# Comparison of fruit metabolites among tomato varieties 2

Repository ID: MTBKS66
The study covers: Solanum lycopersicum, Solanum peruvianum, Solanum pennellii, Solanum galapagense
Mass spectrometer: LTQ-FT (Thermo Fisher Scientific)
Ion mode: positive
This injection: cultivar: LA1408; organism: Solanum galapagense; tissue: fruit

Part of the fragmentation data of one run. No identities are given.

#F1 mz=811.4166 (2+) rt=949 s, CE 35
Vs (above 50% of base peak): 736.948
S (20-50%): 680.405
M (5-20%): 666.450	723.073	788.360	793.649	1066.440	1164.656	1165.548	1222.516

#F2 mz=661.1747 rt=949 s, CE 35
Vs (above 50% of base peak): 264.062	265.086	532.112	586.233
S (20-50%): 393.111	394.165	469.098
M (5-20%): 468.074	531.082	585.508

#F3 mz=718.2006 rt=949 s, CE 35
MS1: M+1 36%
Vs (above 50% of base peak): 459.025	561.017	579.021	596.947
S (20-50%): 441.090	477.126	483.176	525.160	542.964
M (5-20%): 447.012

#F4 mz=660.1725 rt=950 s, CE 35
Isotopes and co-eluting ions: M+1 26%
Vs (above 50% of base peak): 264.036	585.190
S (20-50%): 393.020	468.093	531.068
M (5-20%): 207.103	236.074	297.059	339.052	642.045

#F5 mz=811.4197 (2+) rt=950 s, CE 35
Vs (above 50% of base peak): 736.783
S (20-50%): 680.254	737.471	788.539
M (5-20%): 666.241	680.941	722.766	1164.613	1165.552	1222.485

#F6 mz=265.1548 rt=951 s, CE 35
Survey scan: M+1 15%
Vs (above 50% of base peak): 177.064	248.228
M (5-20%): 114.126	115.106	152.116	206.125
W (below 5%): 98.129

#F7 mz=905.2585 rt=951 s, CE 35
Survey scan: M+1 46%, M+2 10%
Vs (above 50% of base peak): 303.147	435.143	465.112
S (20-50%): 345.017	597.019	626.858	772.880
M (5-20%): 610.909	742.908	758.956

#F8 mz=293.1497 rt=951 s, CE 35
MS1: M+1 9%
Vs (above 50% of base peak): 147.067	230.047
S (20-50%): 275.093
M (5-20%): 129.167	130.115	247.138
W (below 5%): 84.040	155.124	173.061

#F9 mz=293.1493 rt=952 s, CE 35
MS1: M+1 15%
Vs (above 50% of base peak): 147.071	230.040
S (20-50%): 275.111
M (5-20%): 129.127	130.145	247.061
W (below 5%): 126.115	155.191	173.068	257.176

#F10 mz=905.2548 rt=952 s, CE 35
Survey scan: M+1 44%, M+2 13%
Vs (above 50% of base peak): 303.175	435.112	465.035
S (20-50%): 345.190	399.215	596.978	611.060	626.903	742.796	772.874

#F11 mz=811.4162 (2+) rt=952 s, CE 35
Vs (above 50% of base peak): 736.825
S (20-50%): 680.557	737.527	1165.486
M (5-20%): 666.296	679.936	722.938	788.331	1164.502	1222.529

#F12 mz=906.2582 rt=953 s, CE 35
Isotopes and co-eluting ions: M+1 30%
Vs (above 50% of base peak): 435.183	597.796
S (20-50%): 345.077	346.257	368.963	381.053	465.185	597.109	628.161	773.598
